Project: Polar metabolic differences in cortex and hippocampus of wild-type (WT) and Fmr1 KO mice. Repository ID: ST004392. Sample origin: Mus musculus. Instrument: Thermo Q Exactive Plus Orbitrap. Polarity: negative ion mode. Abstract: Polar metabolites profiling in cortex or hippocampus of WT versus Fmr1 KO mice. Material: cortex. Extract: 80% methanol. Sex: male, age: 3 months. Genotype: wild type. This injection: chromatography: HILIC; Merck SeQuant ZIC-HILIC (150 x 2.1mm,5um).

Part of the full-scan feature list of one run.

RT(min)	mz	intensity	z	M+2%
9.75	79.962	8.9e4	-	-
9.75	140.975	7.8e4	-	-
9.75	294.928	7.5e4	-	-
9.75	404.053	7.2e4	-	-
9.75	216.916	7.0e4	-	-
9.75	237.902	5.6e4	1	-
9.75	192.990	5.0e4	-	-
9.75	303.095	4.0e4	-	-
9.75	227.165	3.7e4	-	-
9.75	223.001	3.7e4	-	-
9.76	231.135	2.0e5	1	-
9.78	80.962	3.7e5	-	-
9.78	390.901	2.5e5	-	-
9.78	179.988	1.4e5	-	-
9.78	136.948	1.2e5	-	-
9.78	350.935	1.1e5	-	-
9.78	91.039	6.7e4	-	-
9.78	246.073	6.3e4	-	-
9.78	314.893	5.9e4	-	-
9.78	455.911	5.3e4	-	-
9.78	155.107	4.8e4	-	-
9.78	202.932	4.6e4	-	-
9.78	220.178	4.2e4	-	-
9.80	143.107	3.5e5	-	-
9.80	198.917	2.3e5	-	-
9.80	101.060	1.2e5	-	-
9.80	103.002	9.0e4	-	-
9.80	224.033	6.3e4	-	-
9.80	153.091	5.6e4	-	-
9.80	381.083	5.0e4	-	-
9.80	257.176	4.2e4	-	-
9.81	308.058	6.7e4	-	-
9.83	316.869	3.7e5	-	-
9.83	133.008	2.7e5	-	-
9.83	173.081	2.0e5	-	-
9.83	412.870	1.4e5	-	-
9.83	298.859	1.0e5	-	-
9.83	488.878	9.3e4	-	-
9.83	364.065	9.1e4	1	-
9.83	152.926	8.3e4	-	-
9.83	388.891	6.2e4	-	-
9.83	380.945	5.9e4	-	-
9.83	330.880	5.8e4	-	-
9.83	201.113	4.9e4	-	-
9.83	629.896	4.1e4	-	-
9.83	266.088	1.8e5	-	-
9.83	436.828	1.2e5	-	-
9.83	478.922	7.9e4	-	-
9.83	554.779	5.2e4	1	-
9.85	314.906	3.6e5	-	-
9.85	610.800	1.7e5	-	-
9.85	412.883	1.4e5	-	-
9.85	398.886	1.0e5	-	-
9.85	634.746	8.2e4	-	-
9.85	436.123	7.8e4	1	-
9.85	514.825	7.2e4	-	-
9.85	534.805	5.4e4	-	-
9.85	129.038	4.8e4	-	-
9.85	296.895	3.8e4	-	-
9.86	652.756	6.4e4	-	-
9.86	414.869	4.0e4	-	-
9.87	133.008	2.7e5	-	-
9.87	72.992	1.8e5	-	-
9.87	231.098	1.5e5	-	-
9.87	118.950	9.1e4	-	-
9.87	334.063	8.4e4	-	-
9.87	230.991	5.5e4	-	-
9.87	175.946	4.1e4	-	-
9.87	124.039	4.0e4	-	-
9.90	109.039	3.2e5	-	-
9.90	132.056	2.7e5	-	-
9.90	83.024	2.4e5	-	-
9.90	136.051	1.6e5	-	-
9.90	148.051	1.5e5	-	-
9.90	121.051	1.4e5	-	-
9.90	134.035	1.2e5	-	-
9.90	92.024	9.8e4	-	-
9.90	118.040	9.4e4	-	-
9.90	82.040	9.0e4	-	-
9.90	110.035	7.4e4	-	-
9.90	81.044	6.4e4	-	-
9.90	232.902	5.9e4	-	-
9.90	140.976	3.9e4	-	-
9.90	260.125	3.7e4	-	-
9.90	543.030	4.6e4	-	-
9.92	78.964	6.4e4	-	-
9.92	387.118	5.7e4	-	-
9.95	189.003	1.0e5	-	-
9.95	213.078	4.5e4	-	-
9.97	261.028	3.7e5	1	-
9.97	274.025	3.1e5	-	-
9.97	290.982	1.6e5	-	-
9.97	170.996	1.4e5	-	-
9.97	237.980	1.0e5	-	-
9.97	210.007	9.2e4	-	-
9.97	351.038	8.2e4	-	-
9.97	179.045	8.0e4	-	-
9.97	333.027	4.0e4	-	-
9.97	395.130	3.6e4	-	-
9.97	259.013	4.0e4	-	-
9.99	238.977	3.3e5	1	-
9.99	72.992	2.0e5	-	-
9.99	349.022	1.9e5	1	-
9.99	625.934	1.5e5	-	-
9.99	296.978	1.3e5	-	-
9.99	326.021	1.0e5	-	-
9.99	423.161	8.0e4	1	-
9.99	308.992	7.2e4	-	-
9.99	312.172	5.9e4	-	-
9.99	474.813	5.0e4	-	-
9.99	279.233	4.5e4	-	-
10.00	312.978	9.5e4	-	-
10.00	386.969	8.1e4	-	-
10.02	263.475	2.6e5	-	-
10.02	409.146	8.7e4	1	-
10.02	133.002	8.3e4	-	-
10.02	225.985	6.6e4	-	-
10.02	77.968	6.0e4	-	-
10.02	264.474	5.3e4	-	-
10.02	429.020	5.0e4	-	-
10.02	220.146	4.6e4	-	-
10.02	399.010	4.4e4	-	-
10.02	253.998	4.2e4	-	-
10.02	339.200	1.6e5	1	-
10.02	417.021	1.2e5	-	-
10.02	421.104	3.7e4	-	-
10.04	337.078	1.4e5	1	-
10.04	394.846	1.0e5	-	-
10.04	97.028	8.8e4	-	-
10.04	314.065	7.3e4	-	-
10.04	132.964	7.2e4	-	-
10.04	708.022	6.8e4	-	-
10.04	435.055	6.1e4	-	-
10.04	348.026	4.9e4	-	-
10.04	437.177	4.8e4	-	-
10.04	264.952	4.5e4	-	-
10.04	83.012	4.4e4	-	-
10.04	662.989	4.0e4	-	-
10.05	398.956	1.2e5	-	-
10.05	387.010	1.1e5	-	-
10.05	545.969	5.6e4	-	-
10.05	462.103	3.8e4	-	-
10.06	325.184	3.1e5	1	-
10.06	179.062	1.5e5	-	-
10.06	265.148	1.3e5	-	-
10.06	113.023	1.0e5	-	-
10.06	219.036	9.9e4	-	-
10.06	205.052	8.9e4	-	-
10.06	542.929	7.3e4	-	-
10.06	143.034	4.8e4	-	-
10.06	379.069	4.8e4	-	-
10.06	315.958	4.7e4	-	-
10.06	179.134	3.8e4	-	-
10.07	285.019	2.4e5	-	-
10.07	316.954	1.6e5	-	-
10.07	296.870	1.1e5	-	-
10.07	237.902	9.4e4	-	-
10.07	609.088	6.3e4	-	-
10.07	312.464	6.0e4	-	-
10.09	320.067	3.5e5	-	-
10.09	329.021	3.5e5	1	-
10.09	96.008	2.3e5	-	-
10.09	500.972	8.0e4	-	-
10.09	263.976	8.0e4	-	-
10.09	256.910	7.8e4	-	-
10.09	235.013	7.8e4	-	-
10.09	171.006	7.3e4	-	-
10.09	156.935	6.9e4	-	-
10.09	238.899	6.9e4	-	-
10.09	280.068	6.2e4	-	-
10.09	256.917	6.1e4	-	-
10.09	326.935	5.9e4	-	-
10.09	284.022	5.5e4	-	-
10.09	392.904	5.3e4	-	-
10.09	148.006	4.3e4	-	-
10.09	141.263	4.0e4	-	-
10.09	311.169	2.8e5	-	-
10.09	357.071	2.4e5	1	-
10.09	226.996	9.0e4	-	-
10.09	324.032	3.9e4	-	-
10.11	325.520	3.7e5	1	-
10.11	141.018	2.3e5	-	-
10.11	359.120	2.2e5	-	-
10.11	314.880	2.1e5	-	-
10.11	201.037	2.0e5	-	-
10.11	299.015	1.7e5	-	-
10.11	300.979	1.2e5	-	-
10.11	91.028	1.1e5	-	-
10.11	193.035	1.0e5	-	-
10.11	255.913	9.5e4	-	-
10.11	282.522	9.4e4	-	-
10.11	175.946	6.3e4	-	-
10.11	372.051	5.6e4	-	-
10.11	369.977	5.6e4	-	-
10.11	100.039	5.0e4	-	-
10.11	330.050	4.5e4	-	-
10.11	188.019	4.4e4	-	-
10.11	145.086	4.4e4	-	-
10.11	240.547	3.9e4	-	-
10.11	213.078	3.8e4	-	-
10.12	279.566	2.3e5	-	-
10.12	367.105	1.5e5	1	-
10.12	297.153	1.4e5	-	-
10.12	234.913	1.4e5	-	-
10.12	308.978	8.1e4	-	-
10.12	283.030	6.7e4	-	-
10.12	397.080	5.9e4	-	-
10.12	402.967	5.8e4	-	-
10.14	323.029	3.2e5	-	-
10.14	189.051	3.1e5	-	-
10.14	404.999	2.4e5	-	-
10.14	99.007	1.9e5	-	-
10.14	111.019	8.3e4	-	-
10.14	480.972	8.0e4	-	-
10.14	211.001	7.2e4	-	-
10.14	177.040	7.0e4	-	-
10.14	359.032	6.5e4	-	-
10.14	540.994	6.0e4	-	-
10.14	366.109	5.4e4	-	-
10.14	298.046	5.4e4	-	-
10.14	453.021	5.1e4	-	-
10.14	97.149	3.9e4	-	-
10.14	565.094	1.9e5	-	-
10.14	565.012	1.6e5	-	-
10.14	623.134	9.6e4	-	-
10.14	593.124	9.6e4	-	-
10.14	252.924	7.7e4	-	-
10.14	643.026	7.5e4	-	-
10.14	384.985	4.7e4	-	-
10.14	621.039	3.9e4	-	-
10.16	145.051	3.9e5	-	-
10.16	96.008	3.7e5	-	-
10.16	482.102	2.9e5	1	9
10.16	83.024	2.7e5	-	-
10.16	131.035	2.2e5	-	-
10.16	136.051	1.5e5	-	-
10.16	133.051	1.4e5	-	-
10.16	225.061	1.4e5	-	-
10.16	317.099	1.4e5	-	-
10.16	159.029	1.2e5	-	-
10.16	92.024	1.1e5	-	-
10.16	214.035	9.9e4	-	-
10.16	349.054	9.6e4	-	-
10.16	533.103	8.9e4	-	-
10.16	323.079	6.1e4	-	-
10.16	362.996	5.7e4	-	-
10.16	360.123	3.7e4	-	-
10.16	503.092	1.9e5	1	-
10.16	328.937	7.4e4	-	-
10.16	685.007	6.7e4	-	-
10.16	390.955	5.3e4	-	-
10.16	421.066	3.8e4	-	-
10.18	394.067	2.8e5	-	-
10.18	461.027	2.4e5	1	-
10.18	75.007	2.4e5	-	-
10.18	226.035	1.8e5	-	-
10.18	576.091	1.6e5	-	-
10.18	743.072	1.2e5	-	-
10.18	282.963	1.1e5	-	-
10.18	444.091	9.0e4	-	-
10.18	372.039	5.1e4	-	-
10.18	221.012	5.0e4	-	-
10.18	522.042	4.8e4	-	-
10.18	93.016	3.8e4	-	-
10.19	373.035	1.9e5	1	-
10.19	601.244	7.1e4	-	-
10.19	668.148	7.1e4	-	-
10.19	519.994	5.8e4	-	-
10.19	365.058	4.6e4	-	-
10.21	460.028	2.2e5	-	-
10.21	309.506	1.4e5	-	-
10.21	482.010	1.1e5	-	-
10.21	425.006	1.1e5	-	-
10.21	423.022	5.2e4	-	-
10.21	377.013	3.8e4	-	-
10.21	587.030	9.9e4	-	-
10.21	285.089	9.2e4	-	-
10.21	314.019	4.9e4	-	-
10.21	482.054	4.3e4	-	-
10.23	303.098	1.4e5	-	-
10.23	152.985	1.3e5	-	-
10.23	289.116	1.2e5	-	-
10.23	286.070	9.4e4	-	-
10.23	303.060	7.2e4	-	-
10.23	345.040	6.3e4	-	-
10.23	630.278	5.6e4	-	-
10.23	579.987	4.9e4	-	-
10.23	302.913	3.6e4	-	-
10.24	615.260	1.8e5	1	-
10.24	531.087	4.2e4	-	-
10.24	303.028	4.2e4	-	-
10.24	422.088	4.1e4	-	-
10.25	742.070	3.5e5	-	-
10.25	620.021	1.7e5	-	-
10.25	306.908	1.2e5	-	-
10.25	362.027	1.1e5	-	-
10.25	285.056	9.4e4	-	-
10.25	362.032	8.9e4	-	-
10.25	643.291	7.6e4	-	-
10.25	75.771	6.2e4	-	-
10.25	151.539	5.5e4	-	-
10.25	96.965	5.2e4	-	-
10.25	154.974	3.9e4	-	-
10.26	629.275	1.7e5	-	-
10.26	465.150	8.0e4	-	-
10.28	536.069	2.6e5	1	-
10.28	726.112	7.9e4	-	-
10.28	162.957	6.3e4	-	-
10.28	152.001	5.8e4	-	-
10.28	127.075	4.5e4	-	-
10.28	97.149	3.8e4	-	-
10.28	364.055	3.2e5	-	-
10.28	400.994	1.1e5	-	-
10.30	481.050	2.2e5	-	-
10.30	182.996	2.1e5	-	-
10.30	138.019	4.3e4	-	-
10.30	175.115	4.3e4	-	-
10.30	511.105	4.2e4	-	-
10.31	262.963	1.3e5	-	-
10.33	393.008	3.1e5	1	-
10.33	725.110	2.9e5	-	-
10.33	384.032	1.5e5	-	-
10.33	440.028	8.5e4	-	-
10.33	500.083	7.6e4	-	-
10.33	155.045	7.5e4	-	-
10.33	467.044	6.6e4	-	-
10.33	303.112	4.0e4	-	-
10.33	303.048	3.7e4	-	-
10.35	666.142	3.0e5	1	-
10.35	622.081	2.4e5	-	-
10.35	282.084	2.3e5	1	-
10.35	425.081	2.1e5	1	12
10.35	200.056	1.6e5	-	-
10.35	195.991	8.4e4	-	-
10.35	356.722	6.5e4	-	-
10.35	201.113	5.4e4	-	-
10.35	100.039	4.2e4	-	-
10.35	489.114	4.2e4	-	-
10.37	535.586	3.1e5	2	-
10.37	241.083	1.1e5	-	-
10.37	182.045	9.1e4	-	-
10.37	150.041	5.2e4	-	-
10.37	267.039	4.8e4	-	-
10.37	127.050	4.4e4	-	-
10.37	129.042	4.4e4	-	-
10.37	199.133	3.8e4	-	-
10.38	380.015	2.0e5	-	-
10.38	569.239	8.6e4	-	-
10.38	285.086	6.8e4	-	-
10.38	459.066	5.9e4	-	-
10.38	259.094	4.9e4	-	-
10.40	130.032	3.5e5	-	-
10.40	491.081	2.8e5	1	-
10.40	108.037	7.5e4	-	-
10.40	623.083	6.7e4	-	-
10.40	156.066	6.0e4	-	-
10.40	130.533	5.6e4	-	-
10.40	137.039	4.8e4	-	-
10.40	89.026	4.4e4	-	-
10.40	78.965	3.8e4	-	-
10.40	548.044	1.4e5	-	-
10.42	356.387	1.6e5	-	-
10.42	244.046	9.6e4	-	-
10.42	103.058	4.4e4	-	-
10.42	332.021	3.7e4	-	-
10.45	96.008	3.5e5	-	-
10.45	186.989	1.2e5	-	-
10.45	688.123	4.0e4	-	-
10.45	302.010	3.9e4	-	-
10.45	259.008	3.8e4	-	-
10.45	206.967	3.8e4	-	-
10.45	325.064	1.2e5	1	-
10.47	83.024	3.2e5	-	-
10.47	131.035	3.2e5	-	-
10.47	121.040	3.1e5	-	-
10.47	118.040	2.8e5	-	-
10.47	91.029	2.7e5	-	-
10.47	122.035	2.7e5	-	-
10.47	148.051	2.6e5	-	-
10.47	136.050	2.3e5	-	-
10.47	134.035	2.3e5	-	-
10.47	121.051	2.3e5	-	-
10.47	157.051	2.3e5	-	-
10.47	120.055	2.2e5	-	-
10.47	130.040	2.0e5	-	-
10.47	163.061	2.0e5	-	-
10.47	171.067	1.9e5	-	-
10.47	133.051	1.9e5	-	-
10.47	92.024	1.7e5	-	-
10.47	150.066	1.7e5	-	-
10.47	175.062	1.6e5	-	-
10.47	105.045	1.6e5	-	-
10.47	186.078	1.5e5	-	-
10.47	108.019	1.5e5	-	-
10.47	124.050	1.2e5	-	-
10.47	149.046	1.2e5	-	-
10.47	189.077	1.2e5	-	-
10.47	147.067	1.2e5	-	-
10.47	107.024	1.1e5	-	-
10.47	187.062	1.1e5	-	-
